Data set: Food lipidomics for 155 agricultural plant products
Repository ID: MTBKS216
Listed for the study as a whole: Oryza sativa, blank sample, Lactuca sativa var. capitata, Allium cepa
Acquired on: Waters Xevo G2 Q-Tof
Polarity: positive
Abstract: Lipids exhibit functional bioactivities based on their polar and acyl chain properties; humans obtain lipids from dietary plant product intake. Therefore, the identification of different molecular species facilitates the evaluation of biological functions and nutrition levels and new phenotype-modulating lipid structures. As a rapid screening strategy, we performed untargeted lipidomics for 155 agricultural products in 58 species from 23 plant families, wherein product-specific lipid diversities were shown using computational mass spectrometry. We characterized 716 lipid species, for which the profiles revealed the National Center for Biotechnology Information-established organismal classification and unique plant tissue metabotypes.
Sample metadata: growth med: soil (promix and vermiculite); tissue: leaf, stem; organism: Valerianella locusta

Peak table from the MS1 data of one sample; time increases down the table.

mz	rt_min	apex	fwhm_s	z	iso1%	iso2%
691.5192	12.68	3.1e2	4	-	-	-
190.9680	12.68	2.9e2	2	-	-	-
190.9576	12.69	8.0e2	3	-	-	-
188.9551	12.69	4.8e2	2	-	-	-
720.4699	12.69	4.2e2	1	-	-	-
871.5602	12.69	5.8e2	2	-	-	-
139.0488	12.69	3.8e2	2	-	-	-
209.0815	12.69	3.3e2	2	-	-	-
780.5455	12.69	2.7e2	1	-	-	-
171.1499	12.70	3.7e2	2	-	-	-
149.9300	12.71	8.8e2	2	-	-	-
114.0932	12.71	2.7e2	2	-	-	-
156.1135	12.71	2.7e2	2	-	-	-
111.0913	12.72	4.5e2	2	-	-	-
171.1477	12.72	6.0e2	2	-	-	-
688.5091	12.72	2.6e2	2	-	-	-
691.5059	12.73	4.6e2	2	-	-	-
693.4387	12.73	4.3e2	3	-	-	-
714.4960	12.74	7.5e2	5	-	-	-
695.4484	12.74	4.3e2	3	-	-	-
690.5035	12.75	9.4e2	4	-	-	-
715.5102	12.75	5.4e2	2	-	-	-
118.0880	12.75	5.5e2	6	-	-	-
712.4841	12.75	2.9e2	3	-	-	-
198.1567	12.75	2.8e2	2	-	-	-
170.1301	12.76	1.2e3	15	-	-	-
190.9604	12.76	7.6e2	3	-	-	-
169.1314	12.76	3.0e2	2	-	-	-
392.2789	12.77	4.6e2	2	-	-	-
688.4834	12.78	3.7e2	4	-	-	-
690.5166	12.78	1.2e3	1	-	-	-
207.1548	12.78	3.2e2	1	-	-	-
714.5106	12.78	8.6e2	5	1	56	-
391.2927	12.78	4.2e2	2	-	-	-
190.9574	12.79	1.0e3	7	-	-	-
215.0309	12.79	3.8e2	2	-	-	-
149.9329	12.79	9.9e2	14	-	-	-
147.9339	12.80	9.0e2	6	-	-	-
712.4942	12.80	4.9e2	2	-	-	-
241.2039	12.80	4.2e2	3	-	-	-
171.1347	12.80	2.8e2	1	-	-	-
111.0936	12.80	4.0e2	2	-	-	-
125.1082	12.80	2.7e2	2	-	-	-
872.5737	12.81	6.4e2	2	-	-	-
188.9585	12.81	8.9e2	13	-	-	-
188.9628	12.81	4.5e2	3	-	-	-
688.4720	12.82	5.2e2	3	-	-	-
149.9289	12.85	1.3e3	1	-	-	-
391.2924	12.85	3.4e2	2	-	-	-
118.0905	12.86	4.0e2	3	-	-	-
147.9310	12.86	1.1e3	7	-	-	-
690.5104	12.86	8.1e2	6	-	-	-
715.4951	12.86	4.4e2	2	-	-	-
714.5381	12.87	2.8e2	2	-	-	-
171.1500	12.88	2.7e2	2	-	-	-
690.4952	12.89	9.5e2	8	-	-	-
200.0634	12.90	3.5e2	3	-	-	-
688.4918	12.90	2.7e2	2	-	-	-
692.5172	12.90	3.7e2	4	-	-	-
118.0864	12.91	6.6e2	4	-	-	-
171.1456	12.91	2.6e2	2	-	-	-
241.2037	12.92	3.7e2	4	-	-	-
219.0889	12.92	3.1e2	2	-	-	-
146.9741	12.92	3.5e2	2	-	-	-
129.1007	12.93	2.9e2	6	-	-	-
186.0391	12.94	5.0e2	3	-	-	-
190.9528	12.95	7.8e2	5	-	-	-
170.1307	12.96	7.3e2	4	-	-	-
170.1265	12.97	8.9e2	1	-	-	-
170.1324	12.99	7.6e2	1	-	-	-
205.0776	12.99	3.0e2	1	-	-	-
140.0011	12.99	2.9e2	1	-	-	-
118.0893	13.00	3.8e2	2	-	-	-
149.0227	13.01	4.5e2	1	-	-	-
688.4777	13.01	3.0e2	3	-	-	-
146.9755	13.02	2.8e2	1	-	-	-
186.0445	13.02	6.7e2	7	-	-	-
147.9261	13.02	5.0e2	2	-	-	-
200.0592	13.03	4.1e2	2	-	-	-
147.9318	13.04	9.6e2	2	-	-	-
190.9607	13.04	6.8e2	2	-	-	-
190.9528	13.06	6.1e2	3	-	-	-
200.0641	13.07	2.7e2	3	-	-	-
171.1499	13.08	3.4e2	3	-	-	-
200.0590	13.09	4.4e2	4	-	-	-
149.9311	13.10	1.1e3	5	-	-	-
170.1245	13.10	5.6e2	5	-	-	-
147.9310	13.12	9.2e2	2	-	-	-
188.9630	13.13	4.9e2	2	-	-	-
778.5502	13.13	3.2e2	2	-	-	-
147.9363	13.14	3.9e2	2	-	-	-
258.1169	13.14	3.9e2	1	-	-	-
111.0917	13.14	2.9e2	2	-	-	-
197.0065	13.15	2.7e2	1	-	-	-
188.9586	13.16	7.6e2	5	-	-	-
129.1009	13.17	3.3e2	3	-	-	-
149.0274	13.17	3.0e2	2	-	-	-
186.0443	13.18	4.5e2	2	-	-	-
140.0019	13.18	3.1e2	2	-	-	-
170.1242	13.19	5.2e2	2	-	-	-
182.9847	13.20	3.6e2	2	-	-	-
171.1500	13.21	3.2e2	3	-	-	-
139.0456	13.21	3.0e2	1	-	-	-
167.0118	13.21	3.1e2	3	-	-	-
147.9318	13.22	7.8e2	5	-	-	-
149.0214	13.25	4.4e2	2	-	-	-
105.9536	13.27	5.9e2	2	-	-	-
216.0324	13.27	3.1e2	2	-	-	-
197.0034	13.27	2.6e2	2	-	-	-
171.1563	13.29	4.1e2	1	-	-	-
170.1253	13.29	3.5e2	2	-	-	-
207.1593	13.29	3.0e2	1	-	-	-
103.9530	13.30	9.1e2	2	-	-	-
153.1315	13.30	3.3e2	2	-	-	-
118.0914	13.30	5.9e2	2	-	-	-
197.0026	13.31	2.6e2	3	-	-	-
145.9905	13.33	3.2e2	2	-	-	-
190.9595	13.33	8.3e2	3	-	-	-
169.0846	13.34	2.7e2	2	-	-	-
170.1257	13.35	4.9e2	3	-	-	-
147.9307	13.35	1.0e3	2	-	-	-
188.9586	13.36	8.6e2	5	-	-	-
118.0873	13.38	3.6e2	2	-	-	-
190.9503	13.38	3.6e2	1	-	-	-
182.9896	13.38	2.8e2	2	-	-	-
171.1493	13.39	3.1e2	3	-	-	-
103.9558	13.39	7.7e2	12	-	-	-
103.9524	13.40	7.3e2	2	-	-	-
147.9353	13.41	4.1e2	2	-	-	-
118.0848	13.41	5.9e2	8	-	-	-
207.1542	13.42	2.8e2	1	-	-	-
145.9809	13.43	2.7e2	2	-	-	-
105.9551	13.44	7.7e2	1	-	-	-
188.9585	13.44	7.0e2	5	-	-	-
197.0035	13.44	3.9e2	3	-	-	-
170.1281	13.44	8.4e2	1	-	-	-
171.1457	13.44	3.3e2	4	-	-	-
103.9580	13.45	3.7e2	3	-	-	-
149.0202	13.45	3.2e2	1	-	-	-
103.9554	13.47	6.8e2	7	-	-	-
200.0538	13.47	2.7e2	2	-	-	-
171.1507	13.47	2.6e2	2	-	-	-
155.9722	13.48	2.9e2	2	-	-	-
170.1292	13.49	5.2e2	3	-	-	-
190.9572	13.50	5.6e2	7	-	-	-
170.1251	13.53	5.2e2	2	-	-	-
149.9333	13.57	8.7e2	2	-	-	-
241.2037	13.60	2.8e2	5	-	-	-
171.1499	13.60	2.7e2	2	-	-	-
155.9733	13.61	2.7e2	2	-	-	-
170.1316	13.63	6.5e2	3	-	-	-
105.9603	13.63	3.3e2	2	-	-	-
170.1236	13.64	4.4e2	1	-	-	-
188.9593	13.64	7.9e2	7	-	-	-
147.9318	13.64	6.4e2	3	-	-	-
103.9574	13.65	8.1e2	2	-	-	-
190.9595	13.65	5.0e2	4	-	-	-
207.1617	13.66	3.5e2	1	-	-	-
147.9331	13.66	9.1e2	3	-	-	-
241.2034	13.67	4.2e2	2	-	-	-
391.2889	13.69	3.0e2	3	-	-	-
118.0867	13.69	7.4e2	1	-	-	-
197.0042	13.69	3.8e2	5	-	-	-
234.0625	13.69	3.0e2	1	-	-	-
103.9542	13.70	3.2e2	4	-	-	-
170.1229	13.70	4.0e2	2	-	-	-
149.9345	13.71	6.4e2	4	-	-	-
196.9972	13.73	3.0e2	2	-	-	-
170.1271	13.74	4.0e2	1	-	-	-
146.9831	13.75	1.4e3	7	-	-	-
188.9619	13.76	4.9e2	3	-	-	-
171.1507	13.77	3.2e2	6	-	-	-
129.1031	13.77	3.2e2	2	-	-	-
105.9532	13.77	4.5e2	2	-	-	-
118.0861	13.78	9.9e2	1	-	-	-
197.0085	13.80	3.2e2	1	-	-	-
147.9336	13.81	9.7e2	4	-	-	-
190.9565	13.82	6.6e2	3	-	-	-
188.9610	13.84	6.7e2	2	-	-	-
170.1299	13.85	4.4e2	4	-	-	-
197.0027	13.86	3.8e2	4	-	-	-
171.1513	13.88	2.9e2	5	-	-	-
182.9780	13.89	3.2e2	2	-	-	-
103.9581	13.89	5.7e2	2	-	-	-
118.0876	13.89	5.2e2	5	-	-	-
155.9739	13.90	4.7e2	2	-	-	-
170.1302	13.93	4.6e2	3	-	-	-
155.9775	13.93	3.6e2	2	-	-	-
171.1497	13.93	3.1e2	2	-	-	-
118.0912	13.94	5.0e2	2	-	-	-
182.9865	13.96	3.0e2	1	-	-	-
149.9334	13.96	7.7e2	9	-	-	-
170.1297	13.97	6.7e2	3	-	-	-
183.1067	13.97	3.9e2	1	-	-	-
118.0901	14.00	6.0e2	2	-	-	-
118.0874	14.01	6.4e2	4	-	-	-
188.9575	14.01	5.9e2	3	-	-	-
103.9537	14.01	4.9e2	2	-	-	-
103.9600	14.04	2.8e2	2	-	-	-
170.1298	14.04	5.7e2	4	-	-	-
